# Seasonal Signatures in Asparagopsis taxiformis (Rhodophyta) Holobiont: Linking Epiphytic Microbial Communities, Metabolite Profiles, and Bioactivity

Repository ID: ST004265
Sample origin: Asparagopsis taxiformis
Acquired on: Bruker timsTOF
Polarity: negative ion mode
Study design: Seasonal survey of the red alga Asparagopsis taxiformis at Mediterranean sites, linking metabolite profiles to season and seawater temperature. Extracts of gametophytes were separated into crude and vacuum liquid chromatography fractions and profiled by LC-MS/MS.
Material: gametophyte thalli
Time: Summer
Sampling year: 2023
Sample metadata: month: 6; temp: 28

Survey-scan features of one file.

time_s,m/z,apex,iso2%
623,618.301,1.6e3,-
623,841.604,1.4e3,-
624,332.297,6.5e3,-
624,677.280,5.3e3,-
624,678.278,4.8e3,-
624,821.544,4.3e3,-
624,397.333,3.8e3,-
624,443.845,3.6e3,-
624,395.389,3.4e3,-
624,629.481,1.8e3,-
624,557.304,1.5e3,-
626,627.576,6.7e3,-
626,737.402,3.1e3,-
626,601.487,3.1e3,-
628,663.488,7.5e3,-
628,815.496,5.9e3,-
628,681.412,5.4e3,25
628,779.496,4.5e3,-
628,589.486,4.0e3,-
628,765.479,3.4e3,-
628,833.677,2.9e3,-
628,807.526,2.5e3,-
628,805.466,2.5e3,-
628,871.579,1.5e3,-
628,755.448,1.5e3,-
630,661.472,7.8e3,-
630,451.346,7.6e3,-
630,297.048,6.3e3,-
630,432.385,6.0e3,-
630,529.430,5.0e3,-
630,228.833,4.0e3,-
630,415.370,3.8e3,-
630,495.372,3.8e3,-
630,505.399,3.7e3,-
630,1207.767,2.1e3,-
630,585.529,1.9e3,-
630,406.287,1.6e3,-
630,556.269,1.6e3,-
630,712.610,1.5e3,-
632,784.455,5.9e3,-
632,649.264,5.7e3,-
632,625.221,4.1e3,-
632,627.218,2.6e3,-
632,226.834,2.5e3,-
632,651.260,2.2e3,-
632,361.311,1.6e3,-
632,649.311,1.6e3,-
634,837.573,6.7e3,-
634,465.358,5.1e3,-
634,813.530,2.5e3,-
636,669.412,4.9e3,-
636,679.397,4.9e3,-
636,823.557,4.4e3,-
636,805.511,3.8e3,-
636,750.304,3.0e3,-
636,865.463,2.9e3,-
636,665.491,2.5e3,-
636,687.490,2.3e3,-
636,851.552,2.0e3,-
636,466.390,2.0e3,-
636,715.420,1.5e3,-
638,359.063,5.5e3,-
638,832.677,5.4e3,-
638,713.403,2.9e3,-
638,791.495,2.4e3,-
638,710.539,2.2e3,-
638,751.537,2.1e3,-
638,531.373,2.1e3,-
638,791.536,1.9e3,-
638,357.014,1.7e3,-
640,734.309,5.2e3,-
640,328.286,4.6e3,-
640,893.445,4.2e3,-
640,891.449,3.7e3,-
640,543.446,3.4e3,-
640,638.898,3.2e3,-
640,466.360,2.8e3,-
640,555.268,2.7e3,-
640,717.434,2.5e3,-
640,365.284,2.4e3,-
640,230.831,2.2e3,-
640,631.497,2.0e3,-
640,459.352,1.7e3,-
640,411.170,1.6e3,-
641,664.490,4.0e3,-
641,548.425,3.8e3,-
641,827.553,2.6e3,-
641,726.260,2.4e3,-
641,671.425,2.4e3,-
641,621.482,2.1e3,-
641,731.627,1.9e3,-
641,503.375,1.9e3,-
641,760.621,1.8e3,-
641,698.538,1.6e3,-
641,647.460,1.4e3,-
643,732.293,6.1e3,-
643,872.702,5.0e3,-
643,747.519,4.9e3,-
643,441.338,4.6e3,-
643,505.390,2.9e3,-
643,773.633,2.2e3,-
643,353.343,1.4e3,-
645,711.422,7.2e3,-
645,929.422,4.9e3,33
645,467.411,4.4e3,-
645,927.424,3.8e3,-
645,425.185,2.0e3,-
645,691.519,1.7e3,-
647,534.302,4.8e3,-
647,725.404,4.6e3,-
647,647.491,4.3e3,-
647,196.843,2.3e3,-
647,477.388,2.2e3,-
649,905.462,7.1e3,104
649,802.524,4.6e3,-
649,823.645,2.7e3,-
649,365.219,2.6e3,-
649,550.385,2.5e3,-
649,237.099,2.3e3,-
649,746.346,2.3e3,-
649,613.330,2.1e3,-
649,943.436,2.1e3,-
649,717.574,1.8e3,-
649,571.327,1.6e3,-
651,727.452,6.9e3,-
651,578.269,6.1e3,-
651,172.958,5.2e3,-
651,743.449,4.0e3,-
651,479.306,3.6e3,-
651,1211.752,2.9e3,67
651,569.329,2.8e3,-
651,383.175,2.6e3,-
651,363.185,2.6e3,-
651,719.134,2.1e3,-
651,332.291,1.8e3,-
651,941.439,1.8e3,-
651,433.264,1.7e3,-
653,445.332,7.3e3,-
653,320.998,6.4e3,-
653,462.395,5.9e3,-
653,489.406,5.9e3,-
653,657.412,5.7e3,-
653,638.287,5.7e3,-
653,635.453,5.6e3,-
653,465.361,5.6e3,-
653,509.262,5.4e3,-
653,723.497,4.2e3,-
653,561.438,4.0e3,-
653,621.437,3.9e3,-
653,411.348,3.9e3,-
653,1173.760,3.8e3,-
653,527.448,3.4e3,-
653,718.576,3.3e3,-
653,718.599,2.8e3,-
653,669.605,2.1e3,-
653,446.241,2.0e3,-
653,343.268,1.8e3,-
653,555.309,1.8e3,-
653,657.335,1.6e3,-
655,194.906,5.5e3,-
655,773.459,5.4e3,-
655,549.383,5.3e3,-
655,705.585,5.3e3,-
655,366.166,4.9e3,-
655,821.646,4.4e3,-
655,715.419,4.0e3,-
655,719.552,4.0e3,-
655,1119.713,3.9e3,-
655,721.499,3.7e3,-
655,539.326,3.5e3,-
655,299.045,3.5e3,-
655,753.434,3.3e3,-
655,419.151,3.3e3,-
655,357.320,3.0e3,-
655,763.513,3.0e3,-
655,695.392,3.0e3,-
655,537.397,2.7e3,-
655,845.637,2.7e3,-
655,515.282,2.7e3,-
655,801.573,2.6e3,-
655,311.118,2.3e3,-
655,553.313,2.3e3,-
655,755.527,2.1e3,-
655,718.898,1.9e3,-
655,719.170,1.8e3,-
655,455.271,1.8e3,-
655,199.171,1.7e3,-
655,174.077,1.6e3,-
656,165.041,7.1e3,-
656,639.402,5.7e3,-
656,597.368,5.4e3,-
656,737.470,4.6e3,39
656,501.417,4.1e3,-
656,284.262,4.0e3,-
656,857.498,3.7e3,-
656,788.673,3.5e3,-
656,313.079,3.3e3,-
656,611.384,3.0e3,-
656,465.339,2.9e3,-
656,757.428,2.8e3,-
